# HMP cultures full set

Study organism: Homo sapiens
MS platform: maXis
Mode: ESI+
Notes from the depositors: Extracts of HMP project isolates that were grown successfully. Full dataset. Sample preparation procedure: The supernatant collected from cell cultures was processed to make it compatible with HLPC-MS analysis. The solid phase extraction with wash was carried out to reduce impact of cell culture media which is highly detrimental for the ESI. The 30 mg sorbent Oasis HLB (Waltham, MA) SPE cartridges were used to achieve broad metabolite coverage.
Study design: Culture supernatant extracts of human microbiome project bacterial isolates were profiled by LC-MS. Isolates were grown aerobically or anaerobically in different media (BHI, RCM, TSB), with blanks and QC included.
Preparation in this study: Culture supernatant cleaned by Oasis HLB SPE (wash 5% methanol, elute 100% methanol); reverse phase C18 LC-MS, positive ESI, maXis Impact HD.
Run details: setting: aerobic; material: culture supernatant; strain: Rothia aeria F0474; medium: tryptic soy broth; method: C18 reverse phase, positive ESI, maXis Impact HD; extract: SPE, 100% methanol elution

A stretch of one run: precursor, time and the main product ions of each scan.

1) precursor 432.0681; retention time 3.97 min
107.040 = 8%; 119.034 = 100%; 120.035 = 16%; 133.004 = 10%; 135.024 = 25%; 147.002 = 12%; 281.023 = 32%; 299.996 = 14%; 391.946 = 7%; 415.049 = 24%

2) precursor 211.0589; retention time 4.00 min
86.059 = 7%; 98.015 = 13%; 110.012 = 4%; 114.042 = 7%; 127.023 = 4%; 147.929 = 4%; 183.068 = 6%; 184.074 = 4%; 194.045 = 5%; 211.059 = 100%

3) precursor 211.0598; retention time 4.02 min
86.056 = 21%; 98.010 = 10%; 115.041 = 4%; 138.064 = 5%; 154.011 = 8%; 155.092 = 7%; 166.054 = 5%; 169.019 = 5%; 183.075 = 17%; 211.059 = 100%

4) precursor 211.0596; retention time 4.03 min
86.056 = 18%; 127.028 = 8%; 138.069 = 6%; 139.073 = 9%; 154.005 = 6%; 155.094 = 9%; 180.012 = 7%; 183.089 = 6%; 187.955 = 6%; 211.059 = 100%

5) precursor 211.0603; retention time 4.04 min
86.057 = 11%; 88.877 = 5%; 98.015 = 11%; 124.978 = 4%; 155.085 = 4%; 164.916 = 5%; 166.055 = 4%; 183.071 = 4%; 187.053 = 4%; 211.060 = 100%

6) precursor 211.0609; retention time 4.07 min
86.056 = 12%; 98.015 = 10%; 114.006 = 3%; 138.068 = 5%; 148.953 = 4%; 154.010 = 4%; 155.087 = 3%; 166.960 = 3%; 183.072 = 5%; 211.062 = 100%

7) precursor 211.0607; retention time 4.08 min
86.056 = 29%; 98.016 = 11%; 114.037 = 6%; 132.929 = 5%; 155.092 = 3%; 183.071 = 3%; 185.950 = 4%; 194.042 = 4%; 195.033 = 4%; 211.063 = 100%

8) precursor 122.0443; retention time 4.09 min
79.017 = 10%; 103.960 = 9%; 105.024 = 100%; 122.044 = 50%

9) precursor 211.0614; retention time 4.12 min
86.059 = 12%; 87.057 = 8%; 98.019 = 5%; 127.030 = 6%; 139.990 = 5%; 154.008 = 5%; 156.098 = 6%; 183.080 = 11%; 194.889 = 7%; 211.060 = 100%

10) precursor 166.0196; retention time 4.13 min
84.918 = 11%; 84.935 = 4%; 107.002 = 6%; 119.983 = 4%; 120.030 = 100%; 121.034 = 11%; 125.937 = 5%; 130.991 = 4%; 143.183 = 4%; 166.019 = 15%

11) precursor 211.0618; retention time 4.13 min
86.057 = 10%; 87.058 = 5%; 133.011 = 5%; 138.073 = 4%; 141.045 = 4%; 145.937 = 5%; 154.011 = 13%; 183.072 = 8%; 184.076 = 6%; 211.062 = 100%

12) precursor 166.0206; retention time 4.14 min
84.920 = 9%; 120.031 = 100%; 120.929 = 7%; 121.031 = 12%; 122.030 = 8%; 130.993 = 14%; 135.034 = 8%; 140.984 = 9%; 161.941 = 14%; 166.021 = 39%

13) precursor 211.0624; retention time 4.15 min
86.058 = 12%; 98.017 = 7%; 111.981 = 6%; 114.043 = 6%; 138.072 = 4%; 154.008 = 7%; 169.029 = 4%; 183.076 = 18%; 204.957 = 4%; 211.062 = 100%

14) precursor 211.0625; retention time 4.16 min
86.057 = 14%; 98.017 = 11%; 138.070 = 3%; 146.916 = 3%; 155.090 = 7%; 167.081 = 6%; 186.911 = 3%; 204.962 = 4%; 206.904 = 3%; 211.063 = 100%

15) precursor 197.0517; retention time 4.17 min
100.032 = 12%; 120.016 = 7%; 130.030 = 3%; 154.014 = 8%; 158.929 = 3%; 161.010 = 3%; 169.066 = 5%; 173.007 = 4%; 177.015 = 3%; 197.053 = 100%

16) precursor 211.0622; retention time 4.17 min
86.056 = 23%; 95.021 = 4%; 98.018 = 12%; 114.043 = 4%; 138.990 = 4%; 140.093 = 3%; 155.087 = 3%; 166.020 = 4%; 166.957 = 5%; 211.063 = 100%

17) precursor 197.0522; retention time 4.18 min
98.019 = 6%; 115.910 = 4%; 124.060 = 6%; 152.046 = 5%; 154.006 = 4%; 168.949 = 4%; 169.068 = 18%; 174.919 = 5%; 180.033 = 4%; 197.052 = 100%

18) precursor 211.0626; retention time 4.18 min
86.058 = 14%; 98.018 = 8%; 114.042 = 13%; 127.034 = 5%; 138.071 = 9%; 147.930 = 4%; 166.059 = 4%; 166.954 = 4%; 198.836 = 6%; 211.060 = 100%

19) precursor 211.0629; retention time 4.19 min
86.057 = 11%; 98.019 = 5%; 138.071 = 4%; 141.961 = 4%; 154.010 = 6%; 155.093 = 4%; 182.949 = 4%; 183.077 = 16%; 185.092 = 4%; 211.063 = 100%

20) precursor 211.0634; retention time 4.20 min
84.920 = 6%; 86.057 = 16%; 97.061 = 5%; 114.048 = 6%; 123.062 = 5%; 138.072 = 7%; 161.947 = 5%; 168.074 = 4%; 183.081 = 12%; 211.061 = 100%

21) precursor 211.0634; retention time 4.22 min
86.057 = 12%; 88.053 = 2%; 98.019 = 3%; 114.053 = 3%; 145.935 = 2%; 154.012 = 3%; 164.941 = 2%; 183.078 = 3%; 187.004 = 3%; 211.064 = 100%

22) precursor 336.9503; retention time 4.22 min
117.953 = 18%; 151.017 = 13%; 175.015 = 14%; 204.924 = 14%; 217.883 = 15%; 239.960 = 15%; 285.022 = 14%; 294.869 = 14%; 330.999 = 18%; 336.947 = 100%

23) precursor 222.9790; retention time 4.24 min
107.038 = 29%; 148.961 = 25%; 164.967 = 30%; 170.995 = 30%; 176.913 = 69%; 206.960 = 25%; 208.935 = 32%; 213.978 = 29%; 216.957 = 23%; 222.981 = 100%

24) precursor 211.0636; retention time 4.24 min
86.057 = 23%; 87.004 = 4%; 98.018 = 3%; 114.049 = 13%; 126.023 = 4%; 138.059 = 3%; 141.036 = 3%; 171.020 = 3%; 183.081 = 7%; 211.064 = 100%

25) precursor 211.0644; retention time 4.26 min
86.056 = 26%; 88.913 = 6%; 99.007 = 8%; 138.074 = 9%; 153.964 = 5%; 154.017 = 8%; 155.090 = 5%; 186.921 = 5%; 190.894 = 4%; 211.062 = 100%

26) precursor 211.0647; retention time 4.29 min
86.057 = 24%; 98.017 = 14%; 127.949 = 6%; 136.024 = 6%; 159.990 = 6%; 180.011 = 6%; 183.080 = 10%; 185.956 = 6%; 190.954 = 6%; 211.063 = 100%

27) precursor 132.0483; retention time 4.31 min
86.058 = 100%; 89.870 = 6%; 103.010 = 6%

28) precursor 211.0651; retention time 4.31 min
86.058 = 5%; 98.017 = 11%; 109.021 = 4%; 114.042 = 6%; 116.939 = 3%; 138.074 = 4%; 171.045 = 3%; 183.081 = 5%; 190.888 = 3%; 211.065 = 100%

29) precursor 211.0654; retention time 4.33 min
86.057 = 11%; 87.061 = 2%; 114.046 = 5%; 138.072 = 3%; 151.011 = 3%; 183.080 = 14%; 192.929 = 3%; 201.959 = 3%; 206.934 = 3%; 211.066 = 100%

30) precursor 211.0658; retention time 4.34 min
86.057 = 19%; 98.019 = 14%; 100.009 = 3%; 100.989 = 4%; 114.049 = 6%; 138.074 = 5%; 154.012 = 5%; 183.081 = 4%; 206.885 = 3%; 211.066 = 100%

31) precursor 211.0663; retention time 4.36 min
84.922 = 10%; 86.057 = 15%; 87.062 = 10%; 98.018 = 16%; 146.943 = 4%; 148.954 = 4%; 154.010 = 8%; 155.092 = 6%; 181.028 = 5%; 211.066 = 100%

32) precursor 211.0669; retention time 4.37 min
86.058 = 16%; 98.026 = 4%; 113.916 = 5%; 114.045 = 10%; 140.088 = 5%; 155.020 = 4%; 167.095 = 5%; 183.082 = 15%; 183.150 = 4%; 211.064 = 100%

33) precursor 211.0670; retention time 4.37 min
86.058 = 14%; 114.045 = 12%; 137.029 = 3%; 138.071 = 5%; 154.015 = 3%; 154.029 = 3%; 155.089 = 3%; 175.931 = 3%; 202.984 = 3%; 211.068 = 100%

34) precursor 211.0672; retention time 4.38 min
86.059 = 4%; 88.070 = 5%; 98.016 = 9%; 114.044 = 13%; 138.075 = 9%; 140.091 = 5%; 150.984 = 5%; 196.006 = 6%; 198.058 = 5%; 211.069 = 100%

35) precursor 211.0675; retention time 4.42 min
84.051 = 6%; 86.060 = 18%; 86.918 = 7%; 114.047 = 17%; 127.025 = 6%; 138.070 = 7%; 172.923 = 8%; 183.082 = 17%; 188.942 = 6%; 211.067 = 100%

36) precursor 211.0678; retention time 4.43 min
86.057 = 20%; 98.020 = 15%; 110.027 = 12%; 114.044 = 9%; 137.994 = 7%; 154.018 = 10%; 155.094 = 9%; 183.084 = 8%; 193.064 = 7%; 211.069 = 100%

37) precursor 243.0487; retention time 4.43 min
84.922 = 17%; 111.024 = 13%; 120.033 = 33%; 181.034 = 16%; 188.970 = 16%; 192.887 = 13%; 194.942 = 14%; 196.065 = 12%; 198.925 = 11%; 243.049 = 100%

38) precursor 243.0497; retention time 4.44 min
86.057 = 10%; 107.924 = 10%; 120.031 = 13%; 145.988 = 12%; 154.015 = 10%; 188.003 = 11%; 196.911 = 14%; 214.943 = 10%; 225.078 = 11%; 243.050 = 100%

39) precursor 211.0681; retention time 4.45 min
86.059 = 12%; 98.020 = 6%; 126.004 = 4%; 127.026 = 3%; 154.015 = 5%; 163.895 = 4%; 181.906 = 3%; 183.084 = 4%; 184.045 = 4%; 211.068 = 100%

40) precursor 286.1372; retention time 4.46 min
85.065 = 7%; 86.058 = 76%; 110.029 = 8%; 116.025 = 7%; 132.051 = 100%; 133.056 = 13%; 146.027 = 7%; 155.084 = 10%; 243.049 = 8%; 262.056 = 7%

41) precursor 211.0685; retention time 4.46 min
84.923 = 15%; 86.060 = 16%; 98.018 = 17%; 98.055 = 9%; 99.020 = 7%; 114.036 = 7%; 127.971 = 12%; 154.009 = 7%; 202.949 = 10%; 211.068 = 100%

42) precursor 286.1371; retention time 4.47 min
85.065 = 6%; 86.058 = 28%; 95.054 = 9%; 110.021 = 6%; 116.025 = 9%; 132.051 = 100%; 155.087 = 16%; 172.063 = 6%; 243.034 = 7%; 286.138 = 9%

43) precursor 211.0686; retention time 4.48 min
86.061 = 16%; 87.065 = 5%; 98.020 = 12%; 114.050 = 5%; 115.057 = 4%; 151.014 = 5%; 161.947 = 4%; 183.083 = 10%; 189.020 = 7%; 211.068 = 100%

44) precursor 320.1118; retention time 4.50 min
103.016 = 3%; 120.034 = 75%; 121.033 = 4%; 130.999 = 3%; 149.005 = 5%; 155.087 = 4%; 166.026 = 100%; 167.030 = 10%; 275.124 = 5%; 278.874 = 3%

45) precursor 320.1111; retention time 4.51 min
80.912 = 4%; 85.062 = 4%; 86.059 = 4%; 120.034 = 73%; 121.041 = 6%; 155.084 = 7%; 166.027 = 100%; 167.031 = 15%; 316.995 = 4%; 320.111 = 7%

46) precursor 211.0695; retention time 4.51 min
84.923 = 5%; 86.060 = 19%; 98.021 = 12%; 118.951 = 4%; 138.076 = 9%; 154.016 = 14%; 183.084 = 5%; 188.904 = 4%; 195.044 = 5%; 211.068 = 100%

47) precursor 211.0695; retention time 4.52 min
86.060 = 14%; 87.065 = 5%; 114.048 = 8%; 127.039 = 5%; 138.076 = 5%; 154.014 = 4%; 165.048 = 5%; 171.957 = 5%; 183.082 = 12%; 211.069 = 100%

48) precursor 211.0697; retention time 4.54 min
86.061 = 12%; 98.020 = 4%; 102.927 = 4%; 107.045 = 4%; 114.037 = 4%; 115.956 = 5%; 127.040 = 4%; 154.014 = 9%; 183.086 = 9%; 211.071 = 100%

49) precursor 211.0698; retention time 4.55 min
81.036 = 4%; 86.058 = 21%; 91.016 = 7%; 138.075 = 4%; 151.986 = 5%; 154.022 = 5%; 167.059 = 5%; 172.890 = 5%; 183.087 = 19%; 211.070 = 100%

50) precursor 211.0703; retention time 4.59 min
86.059 = 6%; 87.061 = 7%; 183.084 = 11%; 184.090 = 7%; 190.939 = 6%; 193.021 = 9%; 194.055 = 11%; 195.028 = 9%; 205.966 = 7%; 211.070 = 100%

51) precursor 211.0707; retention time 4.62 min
86.061 = 14%; 98.020 = 8%; 138.077 = 5%; 155.021 = 3%; 155.099 = 3%; 175.016 = 3%; 180.015 = 10%; 183.086 = 6%; 199.033 = 4%; 211.071 = 100%

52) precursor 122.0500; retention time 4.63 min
79.019 = 5%; 80.911 = 6%; 96.988 = 4%; 105.029 = 100%; 105.933 = 4%; 109.976 = 5%; 122.051 = 17%

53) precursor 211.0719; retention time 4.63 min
80.912 = 9%; 86.059 = 15%; 95.047 = 7%; 98.017 = 7%; 147.039 = 11%; 154.012 = 11%; 156.948 = 7%; 183.083 = 15%; 201.985 = 8%; 211.069 = 100%

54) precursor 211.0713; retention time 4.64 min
86.060 = 14%; 98.022 = 7%; 114.047 = 4%; 121.053 = 5%; 148.961 = 4%; 154.015 = 7%; 155.098 = 5%; 170.123 = 4%; 183.083 = 6%; 211.073 = 100%

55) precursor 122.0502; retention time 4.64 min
79.020 = 5%; 105.028 = 100%; 106.032 = 7%; 112.952 = 4%; 119.956 = 9%; 122.051 = 29%

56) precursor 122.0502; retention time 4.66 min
79.023 = 10%; 81.993 = 4%; 103.000 = 4%; 104.992 = 4%; 105.029 = 100%; 122.048 = 13%

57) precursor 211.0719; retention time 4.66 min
86.062 = 6%; 110.016 = 4%; 114.050 = 7%; 147.939 = 4%; 154.007 = 4%; 155.096 = 5%; 183.087 = 18%; 185.096 = 4%; 194.947 = 6%; 211.072 = 100%

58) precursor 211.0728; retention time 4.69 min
86.060 = 9%; 98.016 = 3%; 138.072 = 9%; 149.877 = 3%; 154.025 = 10%; 155.091 = 4%; 180.955 = 4%; 195.044 = 3%; 200.883 = 4%; 211.072 = 100%

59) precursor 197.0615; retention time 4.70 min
98.023 = 19%; 100.035 = 10%; 111.981 = 8%; 113.893 = 8%; 117.010 = 5%; 124.064 = 7%; 155.010 = 6%; 169.075 = 18%; 182.017 = 7%; 197.061 = 100%

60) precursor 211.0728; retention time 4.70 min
86.060 = 9%; 114.035 = 4%; 127.035 = 5%; 138.080 = 10%; 140.093 = 4%; 155.098 = 6%; 164.051 = 5%; 178.044 = 5%; 194.047 = 4%; 211.073 = 100%

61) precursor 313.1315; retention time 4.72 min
83.047 = 7%; 185.936 = 9%; 211.937 = 11%; 236.989 = 11%; 242.985 = 10%; 261.942 = 8%; 270.980 = 7%; 283.924 = 7%; 306.968 = 8%; 313.132 = 100%

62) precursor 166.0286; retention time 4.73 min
84.925 = 17%; 103.017 = 9%; 107.017 = 4%; 120.035 = 100%; 121.043 = 4%; 131.000 = 6%; 139.071 = 6%; 143.951 = 6%; 149.013 = 8%; 166.028 = 30%

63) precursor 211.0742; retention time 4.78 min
86.062 = 19%; 98.022 = 10%; 114.042 = 3%; 115.053 = 4%; 125.942 = 4%; 138.078 = 4%; 154.017 = 7%; 155.097 = 5%; 183.085 = 6%; 211.074 = 100%

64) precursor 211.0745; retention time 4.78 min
81.036 = 4%; 86.062 = 14%; 154.016 = 5%; 155.103 = 4%; 168.999 = 4%; 175.918 = 4%; 183.089 = 7%; 186.932 = 4%; 194.054 = 6%; 211.075 = 100%

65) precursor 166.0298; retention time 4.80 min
84.924 = 28%; 103.014 = 8%; 120.037 = 100%; 120.940 = 8%; 121.039 = 17%; 122.997 = 10%; 125.943 = 9%; 161.955 = 8%; 163.015 = 10%; 166.034 = 25%

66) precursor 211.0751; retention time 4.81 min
86.063 = 20%; 114.048 = 5%; 123.011 = 3%; 138.079 = 9%; 139.062 = 4%; 149.012 = 4%; 154.022 = 7%; 183.084 = 9%; 207.073 = 5%; 211.074 = 100%

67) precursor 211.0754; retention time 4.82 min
86.063 = 22%; 88.005 = 6%; 98.024 = 10%; 114.051 = 6%; 127.042 = 5%; 140.097 = 5%; 143.938 = 5%; 154.017 = 10%; 163.946 = 8%; 211.074 = 100%

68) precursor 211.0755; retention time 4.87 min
86.063 = 13%; 87.067 = 4%; 123.982 = 6%; 138.083 = 5%; 147.895 = 5%; 155.103 = 5%; 160.929 = 4%; 180.023 = 5%; 183.088 = 12%; 211.075 = 100%

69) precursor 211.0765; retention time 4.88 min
86.029 = 4%; 86.062 = 17%; 114.047 = 6%; 139.082 = 7%; 154.021 = 15%; 167.109 = 4%; 185.097 = 7%; 199.043 = 5%; 200.004 = 5%; 211.075 = 100%

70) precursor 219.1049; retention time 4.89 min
133.054 = 10%; 147.025 = 9%; 174.971 = 14%; 181.117 = 11%; 182.964 = 10%; 186.172 = 10%; 189.923 = 11%; 194.954 = 15%; 197.042 = 16%; 219.104 = 100%

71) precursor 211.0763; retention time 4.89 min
86.061 = 11%; 98.021 = 15%; 114.049 = 23%; 137.021 = 5%; 155.103 = 5%; 173.908 = 7%; 183.096 = 6%; 188.949 = 11%; 194.058 = 7%; 211.075 = 100%

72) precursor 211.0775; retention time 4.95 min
86.063 = 23%; 98.023 = 7%; 105.033 = 4%; 124.023 = 5%; 149.032 = 4%; 154.019 = 8%; 174.013 = 7%; 186.925 = 4%; 189.009 = 4%; 211.077 = 100%

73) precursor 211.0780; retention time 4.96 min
86.063 = 19%; 98.020 = 11%; 116.910 = 6%; 137.065 = 4%; 140.950 = 5%; 143.948 = 8%; 183.089 = 8%; 193.136 = 8%; 195.864 = 5%; 211.077 = 100%

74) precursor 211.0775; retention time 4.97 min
86.064 = 11%; 98.017 = 2%; 114.051 = 3%; 127.053 = 4%; 130.958 = 4%; 141.043 = 3%; 168.100 = 3%; 183.095 = 15%; 197.958 = 2%; 211.078 = 100%

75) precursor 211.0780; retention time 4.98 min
86.063 = 23%; 99.020 = 3%; 128.003 = 3%; 153.015 = 5%; 166.209 = 3%; 180.020 = 3%; 182.062 = 3%; 189.008 = 3%; 195.057 = 3%; 211.079 = 100%

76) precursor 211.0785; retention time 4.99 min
86.061 = 23%; 98.022 = 37%; 132.985 = 8%; 138.081 = 12%; 146.939 = 7%; 150.946 = 7%; 154.022 = 15%; 183.087 = 20%; 194.053 = 9%; 211.079 = 100%

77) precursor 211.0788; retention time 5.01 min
86.065 = 13%; 112.877 = 7%; 138.074 = 11%; 155.022 = 4%; 165.945 = 5%; 168.894 = 5%; 188.938 = 4%; 189.024 = 6%; 203.890 = 5%; 211.077 = 100%

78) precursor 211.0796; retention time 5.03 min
86.062 = 13%; 87.068 = 7%; 98.023 = 10%; 113.032 = 11%; 138.082 = 13%; 147.057 = 7%; 154.024 = 9%; 166.067 = 6%; 184.111 = 6%; 211.078 = 100%

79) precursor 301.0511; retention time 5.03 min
83.020 = 7%; 84.925 = 14%; 111.080 = 9%; 203.981 = 10%; 220.971 = 10%; 244.956 = 9%; 246.007 = 8%; 275.954 = 9%; 282.970 = 6%; 301.052 = 100%

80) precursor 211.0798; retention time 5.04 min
86.064 = 11%; 98.024 = 8%; 114.051 = 5%; 123.062 = 6%; 140.097 = 8%; 154.027 = 7%; 183.094 = 13%; 190.014 = 5%; 192.043 = 6%; 211.080 = 100%

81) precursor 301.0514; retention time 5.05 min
84.013 = 6%; 146.012 = 7%; 174.988 = 6%; 188.022 = 6%; 191.957 = 7%; 263.010 = 9%; 275.974 = 8%; 287.734 = 14%; 296.981 = 7%; 301.050 = 100%

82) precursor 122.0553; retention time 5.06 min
79.020 = 6%; 96.995 = 4%; 105.032 = 100%; 106.035 = 11%; 114.965 = 5%; 122.052 = 19%

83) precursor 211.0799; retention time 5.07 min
85.019 = 7%; 86.064 = 12%; 98.021 = 14%; 135.047 = 5%; 138.081 = 8%; 155.102 = 5%; 183.095 = 16%; 184.962 = 7%; 194.086 = 5%; 211.080 = 100%

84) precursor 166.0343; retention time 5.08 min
103.017 = 6%; 107.012 = 11%; 120.040 = 100%; 121.042 = 3%; 125.928 = 3%; 127.983 = 4%; 143.945 = 4%; 145.015 = 4%; 149.008 = 7%; 166.032 = 30%

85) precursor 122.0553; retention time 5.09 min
76.901 = 6%; 79.023 = 12%; 103.017 = 10%; 103.910 = 6%; 105.003 = 4%; 105.034 = 100%; 106.033 = 7%; 122.057 = 17%

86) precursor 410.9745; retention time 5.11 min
120.041 = 3%; 176.944 = 4%; 224.772 = 3%; 225.983 = 4%; 237.036 = 5%; 285.021 = 5%; 324.794 = 4%; 358.440 = 5%; 382.399 = 4%; 410.975 = 100%

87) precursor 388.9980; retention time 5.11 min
222.949 = 17%; 222.996 = 68%; 223.995 = 24%; 224.976 = 100%; 225.977 = 16%; 226.960 = 27%; 282.952 = 14%; 298.014 = 17%; 298.970 = 39%; 299.976 = 23%

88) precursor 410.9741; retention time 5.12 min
130.019 = 6%; 153.053 = 6%; 156.030 = 6%; 192.896 = 6%; 195.052 = 6%; 197.066 = 6%; 287.039 = 6%; 313.875 = 6%; 336.855 = 6%; 410.974 = 100%

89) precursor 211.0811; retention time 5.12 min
81.039 = 5%; 86.065 = 13%; 98.024 = 7%; 130.959 = 5%; 137.029 = 4%; 138.085 = 9%; 150.921 = 4%; 180.848 = 5%; 183.093 = 16%; 211.082 = 100%

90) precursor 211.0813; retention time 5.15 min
86.063 = 31%; 98.027 = 27%; 134.042 = 10%; 149.895 = 12%; 154.027 = 19%; 167.110 = 12%; 170.999 = 9%; 183.098 = 12%; 184.094 = 12%; 211.081 = 100%

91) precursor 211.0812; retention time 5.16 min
86.067 = 8%; 88.920 = 3%; 98.024 = 11%; 114.051 = 9%; 115.965 = 3%; 165.082 = 3%; 183.096 = 11%; 185.107 = 3%; 187.946 = 3%; 211.081 = 100%

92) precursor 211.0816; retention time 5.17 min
86.064 = 18%; 98.022 = 6%; 111.979 = 6%; 125.024 = 3%; 127.047 = 5%; 153.015 = 6%; 154.023 = 7%; 155.103 = 3%; 183.096 = 6%; 211.081 = 100%

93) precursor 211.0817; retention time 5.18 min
86.064 = 12%; 98.027 = 5%; 98.951 = 4%; 132.999 = 6%; 138.011 = 4%; 138.077 = 4%; 150.019 = 4%; 154.025 = 10%; 192.043 = 4%; 211.081 = 100%

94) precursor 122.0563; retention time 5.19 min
79.027 = 9%; 80.997 = 6%; 87.993 = 8%; 104.022 = 10%; 105.033 = 100%; 112.931 = 4%; 122.056 = 56%

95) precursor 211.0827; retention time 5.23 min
84.927 = 4%; 86.064 = 28%; 86.910 = 4%; 98.029 = 17%; 114.052 = 8%; 156.116 = 5%; 175.034 = 5%; 183.100 = 9%; 183.175 = 4%; 211.082 = 100%

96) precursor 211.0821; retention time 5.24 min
86.065 = 100%; 98.026 = 36%; 113.021 = 28%; 114.055 = 36%; 125.945 = 24%; 138.084 = 23%; 140.100 = 36%; 183.090 = 34%; 196.056 = 34%; 208.893 = 32%

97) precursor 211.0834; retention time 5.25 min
86.064 = 38%; 98.023 = 4%; 114.054 = 7%; 138.085 = 9%; 149.925 = 6%; 165.085 = 4%; 183.098 = 11%; 192.958 = 3%; 196.077 = 5%; 211.082 = 100%

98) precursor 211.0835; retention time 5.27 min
86.065 = 13%; 98.026 = 2%; 111.992 = 1%; 114.055 = 1%; 138.082 = 1%; 154.027 = 1%; 155.105 = 1%; 161.958 = 1%; 183.096 = 3%; 211.084 = 100%

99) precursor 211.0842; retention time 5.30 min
86.066 = 13%; 120.998 = 3%; 123.989 = 3%; 138.084 = 10%; 154.026 = 4%; 155.029 = 2%; 183.094 = 3%; 189.030 = 3%; 195.084 = 3%; 211.084 = 100%

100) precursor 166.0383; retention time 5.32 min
74.900 = 7%; 84.927 = 26%; 111.021 = 10%; 120.042 = 100%; 121.048 = 9%; 149.969 = 7%; 152.019 = 7%; 154.828 = 4%; 161.022 = 8%; 161.958 = 12%
